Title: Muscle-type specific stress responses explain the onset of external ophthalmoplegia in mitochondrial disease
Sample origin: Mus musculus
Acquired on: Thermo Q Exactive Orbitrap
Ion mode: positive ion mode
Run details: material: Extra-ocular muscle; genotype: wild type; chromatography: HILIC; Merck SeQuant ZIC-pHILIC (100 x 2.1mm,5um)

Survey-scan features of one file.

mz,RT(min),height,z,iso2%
83.060,0.48,2.6e6,-,-
74.096,0.60,5.3e6,-,-
74.096,0.74,6.3e6,-,-
83.060,0.74,2.9e6,1,1
83.060,0.82,2.6e6,-,-
74.096,0.84,4.9e6,-,-
83.060,1.00,2.7e6,-,-
83.060,1.16,2.7e6,-,-
118.086,1.28,9.1e6,-,-
74.096,1.28,5.3e6,-,-
74.096,1.44,4.3e6,-,-
83.060,1.62,2.4e6,-,-
118.086,1.76,1.1e7,1,-
74.096,1.82,4.4e6,-,-
714.468,2.01,2.4e8,1,11
79.384,2.01,1.1e7,-,-
79.495,2.01,4.9e6,-,-
680.479,2.03,5.2e6,1,12
536.165,2.03,5.0e6,1,32
79.383,2.03,4.1e6,-,-
159.076,2.05,3.8e6,-,-
376.342,2.11,3.7e6,1,-
299.258,2.13,4.1e7,1,2
316.284,2.13,1.6e7,1,3
502.316,2.13,7.9e6,1,-
281.247,2.13,6.9e6,1,-
359.315,2.13,2.4e6,1,-
271.227,2.17,9.1e6,1,-
430.243,2.17,2.4e6,1,-
454.291,2.19,1.1e7,1,6
297.242,2.19,1.0e7,1,-
313.237,2.19,8.1e6,1,-
295.227,2.19,8.0e6,-,-
330.264,2.19,7.5e6,1,-
355.284,2.19,4.3e6,-,-
416.227,2.19,3.2e6,1,-
392.310,2.19,2.7e6,-,-
253.216,2.19,2.5e6,1,-
285.242,2.19,2.4e6,1,-
344.279,2.19,2.4e6,1,-
338.341,2.21,5.2e7,1,3
348.311,2.21,7.4e6,-,-
313.273,2.21,6.7e6,1,-
390.321,2.21,6.6e6,1,-
311.258,2.21,5.2e6,1,-
675.675,2.21,5.0e6,1,14
352.321,2.21,4.2e6,1,-
279.232,2.21,4.0e6,1,-
373.295,2.21,3.9e6,1,-
285.206,2.21,3.0e6,1,-
329.268,2.21,2.7e6,-,-
310.310,2.21,2.6e6,-,-
267.195,2.21,2.5e6,1,-
336.326,2.23,5.5e6,-,-
309.242,2.23,2.7e6,-,-
327.253,2.23,2.6e6,1,-
390.312,2.25,4.1e6,1,-
325.237,2.25,2.7e6,1,-
269.211,2.25,2.6e6,1,-
331.284,2.26,7.0e6,1,-
290.196,2.26,4.5e6,-,-
330.300,2.26,3.5e6,1,-
323.221,2.28,3.3e6,1,-
307.227,2.28,2.7e6,1,-
282.279,2.30,8.3e6,1,-
272.258,2.30,3.8e6,1,-
393.251,2.30,3.0e6,1,-
485.358,2.30,2.9e6,1,-
270.083,2.32,5.8e6,1,9
322.237,2.32,2.7e6,1,16
280.263,2.34,4.3e6,1,-
526.293,2.34,2.4e6,1,-
316.212,2.36,3.1e7,1,2
326.253,2.36,2.9e6,-,-
213.148,2.36,2.6e6,-,-
302.232,2.40,2.8e6,1,-
199.133,2.40,2.5e6,-,-
250.180,2.40,2.5e6,-,-
309.227,2.42,4.0e6,-,-
228.196,2.44,9.2e6,1,-
268.191,2.44,5.9e6,1,-
243.183,2.46,1.1e7,2,-
202.144,2.46,4.0e6,1,-
227.164,2.46,2.9e6,-,-
185.117,2.46,2.5e6,-,-
330.227,2.46,2.5e6,1,-
278.185,2.46,2.4e6,-,-
229.143,2.46,2.3e6,-,-
251.185,2.48,1.8e7,1,-
244.191,2.48,1.4e7,1,-
226.180,2.48,8.9e6,1,-
288.290,2.48,3.0e6,-,-
476.306,2.50,3.3e6,1,-
262.074,2.52,4.1e6,-,-
484.230,2.52,3.9e6,1,-
346.222,2.52,2.6e6,-,-
432.280,2.54,4.3e6,1,-
171.102,2.54,2.6e6,-,-
215.128,2.54,2.6e6,1,-
290.269,2.56,3.7e7,1,2
318.300,2.56,2.4e6,1,-
288.253,2.59,6.4e6,1,-
217.107,2.59,2.5e6,-,-
388.254,2.61,6.7e6,1,-
420.259,2.63,7.9e6,1,-
302.305,2.63,6.7e6,1,-
220.110,2.63,5.6e6,1,-
246.170,2.63,2.4e6,-,-
193.143,2.65,1.3e7,1,-
344.228,2.65,9.0e6,1,-
172.133,2.65,5.1e6,1,20
210.170,2.65,3.3e6,-,-
166.123,2.65,3.2e6,-,-
262.238,2.67,3.0e7,1,-
174.149,2.69,1.2e8,1,-
208.072,2.69,1.1e8,1,1
302.196,2.69,5.7e7,1,2
165.112,2.69,3.6e6,-,-
135.102,2.69,2.7e6,-,-
167.118,2.69,2.5e6,-,-
274.274,2.71,1.9e8,1,1
298.114,2.71,3.9e7,1,8
300.202,2.71,1.9e7,1,-
156.138,2.71,1.6e7,1,-
315.140,2.71,8.1e6,1,10
283.175,2.71,6.1e6,1,-
260.222,2.71,5.9e6,1,-
201.112,2.71,4.4e6,1,-
505.178,2.71,3.1e6,1,-
218.139,2.71,2.6e6,-,-
142.123,2.73,4.0e6,-,-
204.113,2.73,2.4e6,-,-
199.123,2.75,1.7e7,1,-
83.060,2.75,4.8e6,-,-
111.117,2.75,3.4e6,-,-
167.107,2.75,2.8e6,-,-
216.196,2.77,1.2e7,1,-
209.138,2.77,4.0e6,-,-
246.243,2.79,1.3e8,1,1
239.149,2.79,8.3e7,1,1
234.206,2.79,8.1e7,1,1
256.175,2.79,5.0e7,1,-
256.131,2.79,1.1e7,1,-
139.087,2.79,5.3e6,-,-
192.160,2.81,5.9e8,1,-
142.123,2.81,2.3e7,1,-
183.102,2.81,9.1e6,1,-
358.207,2.81,3.9e6,-,-
165.091,2.81,3.3e6,-,-
402.212,2.81,3.1e6,1,-
141.091,2.81,2.8e6,-,-
88.075,2.81,2.6e6,-,-
195.123,2.83,1.5e8,1,1
212.149,2.83,1.5e7,1,4
232.191,2.83,8.6e6,1,-
208.064,2.83,6.0e6,-,-
314.181,2.83,4.2e6,1,-
310.178,2.83,4.2e6,1,-
133.086,2.83,3.9e6,-,-
176.128,2.83,3.4e6,-,-
270.155,2.83,3.2e6,-,-
177.112,2.83,2.7e6,-,-
229.155,2.83,2.5e6,-,-
89.060,2.83,2.3e6,-,-
266.151,2.85,2.9e7,1,-
222.124,2.85,7.7e6,1,-
187.096,2.85,5.0e6,1,-
204.123,2.85,4.6e6,-,-
169.086,2.85,4.3e6,-,-
170.118,2.85,3.3e6,-,-
164.082,2.85,2.7e6,1,-
192.150,2.85,2.7e6,-,-
233.150,2.85,2.5e6,-,-
173.081,2.85,2.4e6,-,-
114.091,2.86,7.4e6,-,-
176.038,2.86,6.1e6,1,-
192.077,2.86,5.1e6,-,-
190.107,2.86,4.7e6,-,-
74.096,2.92,5.8e6,-,-
151.096,2.94,1.1e7,1,-
168.123,2.94,4.2e6,1,-
128.107,2.96,4.8e6,1,-
171.113,2.96,3.9e6,-,-
104.071,2.96,3.6e6,-,-
198.053,2.98,1.7e7,-,-
184.170,3.04,7.7e6,1,-
74.096,3.04,7.1e6,-,-
83.060,3.04,3.9e6,-,-
69.070,3.04,2.5e6,-,-
59.061,3.04,2.4e6,-,-
181.026,3.06,2.6e7,-,-
118.086,3.06,2.2e7,1,-
104.071,3.10,4.6e6,-,-
212.095,3.17,8.5e6,1,-
104.071,3.17,3.7e6,-,-
220.118,3.21,3.4e6,1,-
74.096,3.31,6.5e6,-,-
83.060,3.31,3.5e6,-,-
232.191,3.37,2.8e6,-,-
83.060,3.41,3.2e6,-,-
142.123,3.43,3.1e6,-,-
218.211,3.45,3.0e8,1,1
222.052,3.45,6.8e6,1,-
83.060,3.47,3.1e6,-,-
104.071,3.47,2.5e6,-,-
218.203,3.50,2.5e6,-,-
164.045,3.58,2.4e6,1,-
124.059,3.62,6.7e6,-,-
83.060,3.68,3.3e6,-,-
123.055,3.70,1.4e8,-,-
69.045,3.70,1.4e7,-,-
69.045,3.79,2.1e7,-,-
69.045,3.87,4.1e7,-,-
74.096,3.87,5.8e6,1,-
83.060,3.87,4.0e6,-,-
272.186,3.97,9.2e6,1,1
246.206,4.03,4.2e7,1,1
123.055,4.07,2.3e8,1,-
266.151,4.07,4.1e7,1,-
467.324,4.07,2.1e7,1,-
176.038,4.07,7.2e6,1,-
102.091,4.07,5.2e6,-,-
314.181,4.07,3.7e6,-,-
270.155,4.07,3.7e6,-,-
310.178,4.07,3.2e6,-,-
229.155,4.07,2.9e6,-,-
202.180,4.09,1.8e9,1,-
69.045,4.09,5.2e7,-,-
85.065,4.09,3.2e6,-,-
153.066,4.09,2.8e6,-,-
62.060,4.09,2.6e6,-,-
124.052,4.09,2.4e6,-,-
69.045,4.11,1.5e8,-,-
203.178,4.11,7.1e6,-,-
83.060,4.11,4.5e6,-,-
209.102,4.11,4.0e6,-,-
130.086,4.11,2.6e6,1,-
202.193,4.12,3.8e6,-,-
148.097,4.12,3.3e6,1,-
60.045,4.14,4.4e6,-,-
69.045,4.16,4.6e8,1,-
70.048,4.16,1.6e7,-,-
118.086,4.16,1.1e7,-,-
70.042,4.16,3.5e6,-,-
69.045,4.20,4.2e8,1,-
250.093,4.22,6.2e6,1,-
124.039,4.22,5.9e6,1,-
202.172,4.22,3.1e6,-,-
104.071,4.22,2.9e6,-,-
199.073,4.24,2.7e6,1,-
138.066,4.26,1.2e8,1,-
83.060,4.26,3.3e6,-,-
142.072,4.26,3.1e6,1,-
166.086,4.26,2.8e6,-,-
246.170,4.28,1.4e7,1,-
121.040,4.28,8.0e6,1,-
74.096,4.28,5.4e6,-,-
104.071,4.28,3.3e6,-,-
124.059,4.32,3.1e6,-,-
134.081,4.34,5.4e6,1,-
74.096,4.59,6.6e6,-,-
104.071,4.59,4.3e6,-,-
83.060,4.59,4.0e6,-,-
202.107,4.63,4.3e6,1,-
251.160,4.63,4.2e6,1,-
242.100,4.63,2.8e6,-,-
220.118,4.65,8.2e7,1,1
134.027,4.65,3.0e6,1,-
184.097,4.65,2.4e6,-,-
69.045,4.71,6.3e6,-,-
138.128,4.73,5.4e6,-,-
232.154,4.79,4.4e7,1,1
304.300,4.79,2.7e7,-,-
138.066,4.79,1.2e7,-,-
74.096,4.79,4.4e6,-,-
138.128,4.84,7.7e6,-,-
150.112,4.84,7.1e6,1,-
305.303,4.84,6.3e6,-,-
104.071,4.84,3.8e6,-,-
83.060,4.84,3.0e6,-,-
212.095,4.88,1.4e7,1,5
138.128,4.96,8.7e6,1,-
230.139,5.06,2.9e6,1,-
182.102,5.12,3.6e6,1,-
165.076,5.12,3.2e6,-,-
138.128,5.14,7.5e6,-,-
268.104,5.17,2.7e8,1,1
479.191,5.17,3.0e6,1,7
136.062,5.19,2.6e7,-,-
269.101,5.19,3.6e6,-,-
144.138,5.21,6.9e6,1,-
83.060,5.27,3.0e6,-,-
74.096,5.29,6.7e6,-,-
59.061,5.29,2.7e6,-,-
258.170,5.31,9.2e6,1,1
138.066,5.31,7.1e6,-,-
208.072,5.31,5.4e6,1,-
104.071,5.31,3.3e6,-,-
123.055,5.31,3.0e6,-,-
317.099,5.33,2.8e6,1,-
139.050,5.39,3.3e6,-,-
74.096,5.43,5.6e6,-,-
114.066,5.43,4.6e6,-,-
83.060,5.43,3.8e6,-,-
59.061,5.43,2.6e6,-,-
150.066,5.45,3.7e6,1,-
136.062,5.47,4.7e7,1,-
123.055,5.56,2.7e6,-,-
114.066,5.58,5.8e7,-,-
230.248,5.64,2.2e7,1,1
59.061,5.64,2.9e6,-,-
74.096,5.66,5.0e6,-,-
83.060,5.66,3.2e6,-,-
115.069,5.68,6.8e6,-,-
114.066,5.74,1.8e8,1,-
218.139,5.76,6.9e7,1,1
227.125,5.76,2.3e7,1,-
166.086,5.76,5.7e6,-,-
158.118,5.76,4.2e6,-,-
83.060,5.82,2.7e6,-,-
138.066,5.87,3.0e6,-,-
166.086,5.91,5.7e7,-,-
229.155,5.93,8.0e7,1,1
158.118,5.93,9.5e6,1,-
74.096,5.99,4.7e6,-,-
59.061,5.99,3.8e6,-,-
104.071,5.99,2.9e6,-,-
166.086,6.09,2.5e8,1,-
120.081,6.09,3.9e7,1,-
121.084,6.09,3.6e6,1,-
446.219,6.13,3.4e6,1,4
104.071,6.15,3.6e6,-,-
59.061,6.15,3.5e6,-,-
137.081,6.17,2.8e7,-,-
154.107,6.17,3.5e6,1,-
119.070,6.18,5.6e6,-,-
171.113,6.24,3.1e6,-,-
104.071,6.30,5.2e6,-,-
138.049,6.30,4.5e6,-,-
83.060,6.30,3.1e6,-,-
59.061,6.34,4.7e6,-,-
104.071,6.38,4.2e6,-,-
302.125,6.38,3.8e6,1,-
83.060,6.46,3.2e6,-,-
137.040,6.48,4.3e6,-,-
137.051,6.48,3.6e6,-,-
137.046,6.52,6.0e8,1,-
273.084,6.52,2.3e7,1,1
159.028,6.52,2.6e6,-,-
61.040,6.53,1.5e7,-,-
138.043,6.53,8.5e6,1,-
130.050,6.55,5.5e6,1,-
175.002,6.57,3.5e6,-,-
202.216,6.59,4.6e6,1,-
61.040,6.63,8.5e7,-,-
144.102,6.63,2.1e7,-,-
59.061,6.63,6.4e6,-,-
83.060,6.63,3.4e6,-,-
61.040,6.65,9.3e7,-,-
121.072,6.65,7.8e6,-,-
262.165,6.65,5.2e6,-,-
74.096,6.65,4.7e6,-,-
102.066,6.67,3.3e6,-,-
61.040,6.69,1.2e8,-,-
76.076,6.69,8.4e6,-,-
61.040,6.71,1.2e8,1,-
144.102,6.75,2.6e7,1,-
76.076,6.75,1.2e7,-,-
61.040,6.77,1.5e8,1,-
61.040,6.79,1.6e8,1,-
359.103,6.81,3.0e6,-,-
76.076,6.83,1.7e7,-,-
61.040,6.84,1.6e8,1,-
121.072,6.86,1.3e7,-,-
61.040,6.88,1.6e8,1,-
76.076,6.88,2.0e7,1,-
74.096,6.88,5.4e6,-,-
102.066,6.88,4.6e6,1,-
83.060,6.90,3.5e6,-,-
132.102,6.98,8.1e7,-,-
118.086,6.98,2.2e7,-,-
86.096,7.02,1.4e7,1,-
268.140,7.02,7.2e6,1,-
133.105,7.04,6.0e6,1,-
59.061,7.15,1.1e7,-,-
85.028,7.17,3.2e6,-,-
59.061,7.21,1.3e7,-,-
204.131,7.23,8.7e6,-,-
85.028,7.25,5.2e6,1,-
59.061,7.27,1.2e7,-,-
204.133,7.27,8.7e6,-,-
204.123,7.31,1.2e9,1,1
59.061,7.33,1.5e7,-,-
205.121,7.33,3.9e6,-,-
61.040,7.35,2.8e7,-,-
204.110,7.35,3.9e6,1,-
127.073,7.37,2.0e7,1,-
395.153,7.48,3.4e6,1,-
59.073,7.48,2.5e6,-,-
74.096,7.50,5.8e6,-,-
